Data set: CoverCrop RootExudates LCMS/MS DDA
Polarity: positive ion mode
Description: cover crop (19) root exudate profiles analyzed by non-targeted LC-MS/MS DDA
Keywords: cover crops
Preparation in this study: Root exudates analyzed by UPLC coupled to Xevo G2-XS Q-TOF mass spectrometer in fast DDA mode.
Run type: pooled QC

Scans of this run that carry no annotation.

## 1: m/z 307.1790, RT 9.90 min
302.114:396 289.171:317 279.202:460 267.146:571 262.094:793 257.216:349 251.165:381 226.116:983 207.149:523 202.170:539 194.080:999 173.097:396 163.145:650 155.990:285 152.117:698 149.132:285 149.031:714 128.064:460 121.098:285 97.027:285 95.089:396 95.048:317

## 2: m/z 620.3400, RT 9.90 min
601.796:479 589.291:708 581.010:520 574.820:416 562.499:604 561.381:437 540.250:749 539.314:645 433.234:770 412.702:520 396.151:999 388.168:500 373.210:416 337.228:583 322.867:520 319.224:500 317.164:437 281.091:416 253.084:687 223.166:479 177.106:416 131.102:437

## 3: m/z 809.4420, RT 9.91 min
809.445:999 774.559:10 770.004:23 768.978:15 766.907:10 700.609:11 675.685:18 635.938:12 635.299:9 633.156:11 616.859:11 610.106:20 589.404:9 584.335:32 583.304:13 509.285:11 493.157:13 404.891:12 395.313:13 371.170:8 267.232:9 265.929:8

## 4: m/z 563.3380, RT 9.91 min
548.089:314 547.286:348 545.346:337 531.194:302 503.326:848 501.324:372 451.207:348 443.277:279 441.808:302 434.179:418 417.265:616 399.203:337 367.138:999 339.167:372 333.114:244 233.101:453 210.113:302 151.116:348 133.086:477 117.087:477 116.066:279 86.995:267

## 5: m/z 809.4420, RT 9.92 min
809.448:999 801.588:16 794.785:12 790.688:10 777.403:12 776.922:24 764.407:12 730.451:11 725.308:12 697.352:14 690.443:18 666.319:17 656.931:17 626.275:10 572.736:12 553.474:11 515.281:9 512.213:11 507.134:12 461.272:18 227.072:10 100.990:9

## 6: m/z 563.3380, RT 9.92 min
546.354:331 524.299:190 524.185:182 522.375:306 522.256:182 521.326:207 510.256:248 491.226:182 488.228:257 483.333:339 481.237:248 481.219:389 481.084:273 441.793:999 417.225:199 407.908:190 339.157:331 250.133:174 245.112:166 233.092:174 163.115:174 120.084:315

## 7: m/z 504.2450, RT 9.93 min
460.383:177 459.254:125 458.334:193 424.145:999 422.145:359 397.281:151 391.155:182 365.274:146 364.196:120 339.177:156 320.137:120 309.087:125 301.953:219 301.153:167 295.172:146 286.346:130 279.131:114 277.104:114 207.145:234 196.024:125 178.127:156 57.034:156

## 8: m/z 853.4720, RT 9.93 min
853.472:999 845.005:10 825.488:14 817.477:13 773.391:10 773.295:19 765.026:10 748.457:11 748.375:15 697.854:12 695.934:12 621.670:24 591.310:24 572.547:11 569.431:12 559.850:11 559.219:13 494.982:9 489.221:12 458.382:13 433.271:10 133.088:13

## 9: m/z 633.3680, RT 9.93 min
615.342:515 593.362:765 587.378:656 575.392:687 568.317:702 535.298:562 518.336:437 493.268:593 472.361:921 457.239:546 431.654:609 422.274:421 398.273:406 311.160:937 307.049:515 275.699:546 254.113:390 194.117:999 151.073:812 144.073:406 106.075:453 105.071:749

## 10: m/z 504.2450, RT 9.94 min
487.392:346 486.367:333 474.062:346 445.281:586 424.150:524 423.155:439 422.147:999 404.189:320 381.125:333 381.084:386 362.976:333 335.140:320 318.236:306 281.243:373 245.219:306 230.186:333 227.205:346 210.121:519 189.045:386 150.062:346 147.087:825 133.086:320

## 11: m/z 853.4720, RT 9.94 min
853.473:999 813.467:35 813.201:23 731.674:17 700.362:15 687.349:41 671.002:15 639.663:24 607.305:17 605.322:15 593.352:17 567.247:20 559.255:21 442.285:17 438.216:16 392.149:104 345.180:21 299.170:15 271.167:25 257.121:35 206.149:16 163.074:18

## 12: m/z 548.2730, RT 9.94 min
522.616:732 519.340:932 471.303:533 450.729:599 439.286:888 426.140:710 407.249:954 386.221:999 385.139:533 377.172:799 332.168:621 331.161:510 238.134:577 185.041:577 142.049:577

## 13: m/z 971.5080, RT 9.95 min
971.496:999 966.433:60 955.751:29 953.420:26 937.554:29 932.564:26 853.825:31 830.891:26 791.740:29 760.707:35 723.598:23 705.289:50 686.809:34 658.322:23 656.358:40 656.338:23 655.331:275 655.305:50 573.383:41 573.340:23 339.154:26 282.948:49

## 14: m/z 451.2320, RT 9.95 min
419.265:74 417.305:70 411.198:99 401.770:74 393.220:99 388.250:84 377.350:77 371.164:999 371.129:81 354.197:70 344.201:70 325.151:81 311.081:102 271.190:229 253.155:84 251.131:70 250.178:84 247.184:84 226.086:113 191.051:84 181.086:84 179.117:190

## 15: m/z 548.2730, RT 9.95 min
504.793:182 497.258:303 496.250:393 488.418:212 451.350:189 445.205:219 401.242:227 372.685:182 345.206:197 337.232:303 327.204:197 309.250:166 306.004:159 287.146:242 265.105:999 232.096:197 171.121:257 155.100:182 117.088:197 112.112:325 106.075:182 89.058:174

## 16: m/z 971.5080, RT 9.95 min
954.674:201 934.211:193 915.508:201 853.126:338 842.739:395 824.486:250 667.057:209 661.355:193 657.329:282 656.340:234 655.332:999 655.294:491 650.500:242 639.367:193 634.391:209 569.233:193 551.190:225 512.506:193 438.232:306 339.168:668 339.155:701 280.138:266

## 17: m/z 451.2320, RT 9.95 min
433.337:185 433.318:151 412.191:151 411.225:213 410.228:254 408.019:227 371.157:999 316.792:165 294.256:206 273.226:179 249.187:144 227.207:323 219.063:220 206.121:165 206.104:151 195.157:227 189.131:137 171.038:137 129.105:172 114.051:137 101.043:158 85.103:220

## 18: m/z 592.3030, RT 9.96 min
575.442:491 575.382:683 561.195:385 530.270:438 530.249:385 529.305:385 494.257:963 489.118:473 477.757:438 425.382:841 396.239:455 395.174:666 361.688:438 301.374:999 296.029:368 293.269:368 285.102:526 277.076:666 271.158:438 233.186:385 208.121:999 87.043:421

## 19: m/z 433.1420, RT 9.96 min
416.343:416 416.309:520 415.251:728 414.008:708 405.262:520 393.291:500 392.235:437 364.226:458 352.190:479 308.150:624 308.058:624 289.216:500 288.159:416 281.196:999 279.117:603 222.128:437 221.121:583 167.073:479 145.018:520 139.097:500 137.060:416 125.048:708

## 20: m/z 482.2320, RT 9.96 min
228.209:86 227.201:999

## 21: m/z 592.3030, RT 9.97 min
569.586:836 564.364:509 551.753:491 542.032:800 529.365:472 503.229:872 479.266:436 447.273:436 445.278:491 441.246:436 427.156:981 417.746:545 394.861:999 353.191:581 343.290:890 342.157:927 339.174:890 289.193:599 229.051:491 194.126:545 183.095:472 170.060:418

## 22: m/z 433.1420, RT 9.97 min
417.242:410 393.179:500 390.353:428 389.298:428 389.271:999 387.256:375 376.259:642 375.270:535 374.261:517 317.293:428 299.197:446 299.187:520 281.184:571 265.128:375 263.157:375 252.122:357 221.039:375 212.149:410 156.047:910 155.033:428 140.114:428 136.073:392

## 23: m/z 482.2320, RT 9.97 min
228.206:105 227.202:999 177.121:25

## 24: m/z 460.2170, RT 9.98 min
443.250:269 442.328:252 420.212:446 420.182:134 419.235:644 419.214:999 391.189:166 390.178:435 386.236:193 378.333:188 377.651:140 347.674:269 325.162:188 323.185:140 313.244:451 293.160:172 285.211:134 206.037:129 205.206:145 183.106:145 159.085:145 132.108:226

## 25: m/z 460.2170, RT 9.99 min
445.856:109 442.292:98 420.247:71 420.223:337 420.184:186 419.313:103 419.243:167 419.221:999 413.277:80 390.174:136 364.160:71 346.305:71 333.143:242 312.087:80 271.165:74 241.201:154 185.134:103 121.102:62 121.027:86 119.085:71 95.085:74 83.083:86

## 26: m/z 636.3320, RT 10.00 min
614.815:999 600.470:461 598.100:737 558.170:860 538.310:891 491.267:584 445.319:492 183.107:599 171.115:523 133.101:691

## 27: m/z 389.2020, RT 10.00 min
383.394:163 349.268:163 349.252:200 349.238:185 349.150:999 343.227:185 329.206:170 327.110:333 318.213:318 307.167:459 304.193:141 279.175:229 275.214:148 263.100:244 250.120:141 223.147:178 182.142:133 175.075:252 172.910:170 123.115:178 107.087:141 68.060:133

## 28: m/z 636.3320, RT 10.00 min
620.427:686 620.190:493 618.414:553 614.981:999 555.999:626 155.097:517

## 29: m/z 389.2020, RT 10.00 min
359.173:468 349.203:999 349.167:404 349.151:999 348.246:425 331.230:999 307.175:638 297.186:404 272.319:552 264.048:404 250.168:510 240.101:446 220.145:425 215.140:531 207.106:425 188.117:446 160.111:468 151.113:404 141.090:468 135.013:425 128.060:616 113.060:404

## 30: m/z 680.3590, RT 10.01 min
667.530:260 652.233:260 639.327:303 637.367:530 603.502:260 601.383:303 598.697:552 567.264:260 555.283:292 453.182:260 448.099:281 439.783:249 430.205:292 404.015:357 371.178:999 371.169:407 341.655:260 333.208:379 322.190:292 147.079:260 106.942:292 89.060:487

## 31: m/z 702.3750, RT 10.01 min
702.384:999 685.477:17 661.430:15 659.362:14 644.347:14 621.422:15 621.339:12 600.947:14 587.997:11 477.261:13 389.313:16 387.131:18 372.165:15 346.827:21 228.207:44 227.202:229 225.848:14 225.127:18 201.147:10 180.061:23 133.092:23 100.104:13

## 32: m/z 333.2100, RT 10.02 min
333.209:999 317.287:252 316.297:202 315.292:293 301.113:504 298.278:807 293.211:293 288.268:878 259.109:252 227.096:232 217.108:575 215.175:242 195.146:202 188.867:252 137.098:262 135.086:222 119.088:488 119.084:192 111.030:343 110.112:212 93.073:212 70.043:454

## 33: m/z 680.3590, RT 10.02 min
662.423:500 650.277:480 643.380:480 639.094:500 635.240:519 634.267:480 598.378:500 581.025:799 577.303:560 559.236:539 525.467:519 514.763:759 399.204:500 371.161:619 333.197:680 326.140:560 311.094:480 227.201:460 177.120:999 105.073:999

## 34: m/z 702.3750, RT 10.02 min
702.385:999 685.497:10 662.397:19 661.406:14 642.465:19 626.235:16 611.984:11 587.342:11 545.727:17 535.544:10 387.201:15 387.135:13 359.284:13 315.252:18 271.239:15 271.225:22 265.187:22 228.200:68 227.201:437 177.109:30 133.083:15 89.059:11

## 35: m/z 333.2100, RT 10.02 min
298.249:599 292.237:444 291.154:466 252.092:621 235.107:444 227.974:799 227.064:444 222.130:488 221.098:444 207.178:444 204.915:577 202.160:466 179.064:466 158.091:533 151.146:488 149.047:533 139.002:444 137.090:444 133.110:999 123.118:444 93.067:422 85.104:444

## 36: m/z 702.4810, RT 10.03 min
702.471:21 685.464:30 228.212:62 228.200:58 227.201:999 177.114:40 133.090:36 133.083:36

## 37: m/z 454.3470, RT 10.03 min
413.278:53 413.261:156 398.194:54 373.173:98 373.153:315 372.166:999 371.165:284 358.744:50 255.046:39 246.253:44 241.234:51 195.126:42 155.174:38 134.099:57 133.092:222 133.085:550 113.099:50 89.067:134 89.061:124 89.056:95 86.062:44 71.084:109

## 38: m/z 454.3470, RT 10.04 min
414.266:104 414.162:81 413.275:223 413.262:79 398.726:92 373.173:54 373.161:270 372.197:53 372.167:999 371.183:52 371.162:280 333.140:86 299.811:38 243.232:56 233.076:84 222.144:56 211.169:59 199.204:65 177.111:159 133.093:317 133.085:179 89.060:241

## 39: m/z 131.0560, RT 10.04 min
129.067:54 128.065:132 128.058:41 126.960:33 124.966:184 124.958:43 117.070:44 116.070:78 115.058:354 115.045:53 99.950:42 98.972:58 98.962:185 97.956:161 91.061:291 91.055:999 91.032:36 85.941:35 84.947:53 84.943:67 69.995:60 57.937:58

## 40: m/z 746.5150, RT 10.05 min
730.516:44 730.494:24 729.510:30 271.231:37 228.203:84 227.202:999 221.137:20 177.124:33 177.113:42 133.086:91

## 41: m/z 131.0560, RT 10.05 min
129.077:206 128.072:52 128.059:46 127.058:66 124.967:69 124.957:29 116.066:91 116.057:112 115.965:25 115.056:228 103.053:23 99.950:24 98.972:44 98.962:165 97.952:77 92.058:66 91.092:25 91.062:165 91.055:999 90.999:34 69.993:59 65.037:47

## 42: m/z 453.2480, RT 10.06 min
372.167:199 371.162:999

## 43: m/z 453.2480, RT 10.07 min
372.174:101 372.157:35 371.163:999

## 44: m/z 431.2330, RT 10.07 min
431.232:875 421.234:349 413.300:619 391.168:412 387.292:428 380.732:476 371.252:365 371.175:999 362.279:412 350.178:476 348.864:571 344.225:476 341.269:746 334.170:619 273.188:650 266.189:603 233.154:571 227.200:714 111.012:365 105.076:412 81.069:635 57.071:396

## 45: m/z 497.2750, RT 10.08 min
457.308:211 415.138:333 397.186:268 377.201:390 373.141:219 372.171:999 371.160:345 365.231:203 358.998:211 339.163:211 335.159:211 329.125:219 257.100:268 247.141:252 244.236:382 229.209:211 220.072:252 177.120:772 133.088:447 121.100:211 89.065:434 89.060:451

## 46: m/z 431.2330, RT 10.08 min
413.248:629 390.233:561 386.380:356 371.170:602 370.184:548 350.174:493 347.224:342 327.220:451 314.319:411 306.160:342 304.845:548 245.149:342 240.159:411 227.207:806 227.197:656 227.140:397 147.116:999 139.113:424 138.072:411 133.105:342 102.074:383 79.058:356

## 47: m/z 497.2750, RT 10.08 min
467.788:224 457.346:358 457.282:787 457.236:224 428.183:421 416.168:322 414.973:233 371.169:515 371.151:398 351.089:260 321.256:286 317.169:215 316.210:286 270.147:242 269.140:215 225.152:206 195.108:349 133.085:999 133.039:269 124.123:242 121.098:394 89.062:349

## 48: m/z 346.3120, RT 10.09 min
328.221:342 305.271:999 287.257:357 266.170:314 259.126:457 248.091:285 242.124:500 237.170:442 226.075:342 222.960:285 218.083:314 205.178:285 193.102:371 185.136:428 162.045:571 162.033:614 148.113:285 136.109:385 134.099:400 133.103:285 126.971:385 97.054:400

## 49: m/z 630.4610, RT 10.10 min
613.469:195 613.447:250 608.353:102 598.126:105 571.412:123 571.210:84 459.273:129 415.255:150 376.162:108 371.237:90 320.683:90 265.161:202 243.232:126 240.167:99 177.116:371 177.109:327 155.178:129 134.088:90 133.086:999 131.075:108 91.061:105 89.062:527

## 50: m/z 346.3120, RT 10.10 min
330.141:541 296.159:624 290.205:395 287.184:395 278.166:562 276.165:458 272.136:541 260.160:728 232.203:437 221.103:395 219.120:562 194.154:416 184.173:416 177.097:541 174.048:479 173.092:375 162.023:520 135.110:604 123.086:541 121.101:520 105.073:645 83.053:999

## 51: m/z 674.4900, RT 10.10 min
662.463:76 658.474:185 657.498:578 656.440:152 634.198:89 505.083:207 486.313:81 459.298:81 415.256:92 371.218:84 288.273:78 287.256:123 243.237:305 221.139:272 177.120:190 177.111:336 175.112:112 156.189:73 133.089:999 133.081:162 117.095:123 115.078:102

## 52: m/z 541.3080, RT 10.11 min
525.960:164 524.198:249 495.261:119 443.259:142 443.221:113 441.801:561 441.775:125 414.282:261 388.135:113 372.151:147 371.167:999 370.239:306 357.198:119 324.322:113 321.889:181 297.191:113 286.162:113 282.184:119 266.189:164 178.038:130 133.086:578 121.104:181

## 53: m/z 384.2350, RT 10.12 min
370.117:32 354.211:32 343.212:70 303.190:205 302.195:543 302.182:521 299.251:40 290.128:28 273.262:30 270.198:39 248.828:30 233.161:46 221.123:56 221.107:54 220.109:999 220.059:25 204.842:28 203.084:39 202.099:26 185.139:56 141.163:25 119.093:39

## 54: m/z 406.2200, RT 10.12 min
362.214:94 348.209:381 344.656:106 325.275:113 325.191:125 325.178:180 325.119:79 324.185:369 324.166:999 319.229:109 289.206:75 276.159:75 258.141:83 240.164:79 238.853:128 231.912:125 214.145:75 176.093:91 121.063:75 111.081:91 99.115:72 89.054:91

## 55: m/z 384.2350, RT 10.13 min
384.240:62 366.250:22 303.211:63 303.193:81 303.177:24 302.213:20 302.187:999 220.110:802 203.079:90 192.113:41

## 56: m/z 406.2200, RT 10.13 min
406.215:61 389.477:167 388.404:63 371.300:56 365.242:101 350.155:68 325.171:106 324.905:78 324.260:61 324.167:999 306.220:83 285.156:83 278.215:98 265.142:91 259.091:56 241.150:81 241.079:63 198.089:56 177.112:56 169.040:71 138.957:182 123.083:83

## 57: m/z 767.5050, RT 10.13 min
767.511:999 765.540:11 732.318:6 727.539:11 722.964:10 717.257:9 711.425:12 702.891:8 686.081:7 666.987:7 633.594:6 611.279:6 599.648:7 599.261:6 583.804:8 563.849:6 549.265:19 470.285:9 372.170:8 318.251:8 311.208:9 300.174:7

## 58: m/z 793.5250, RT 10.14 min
793.533:999 787.338:15 751.980:24 735.348:13 713.320:25 703.437:13 683.400:16 650.033:18 587.308:13 575.803:44 561.124:12 547.451:15 543.402:14 526.430:24 507.153:14 467.205:14 443.226:13 443.199:13 427.893:21 349.261:15 195.123:15 177.058:26

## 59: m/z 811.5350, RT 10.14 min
811.536:999 805.724:18 801.103:21 798.931:69 796.392:19 794.549:41 792.064:25 791.415:27 791.098:40 790.420:17 788.906:15 771.348:26 765.282:24 727.883:24 682.341:16 601.108:24 575.054:14 554.336:26 540.182:16 521.116:16 467.851:14 395.149:23

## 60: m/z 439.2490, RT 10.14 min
423.375:477 402.962:432 399.192:686 399.172:313 371.171:328 358.156:343 357.270:417 305.259:552 289.228:492 278.129:537 274.186:373 269.255:492 265.112:820 257.272:388 245.242:999 225.047:656 166.044:313 165.093:417 160.109:388 155.052:641 134.046:298 131.074:298
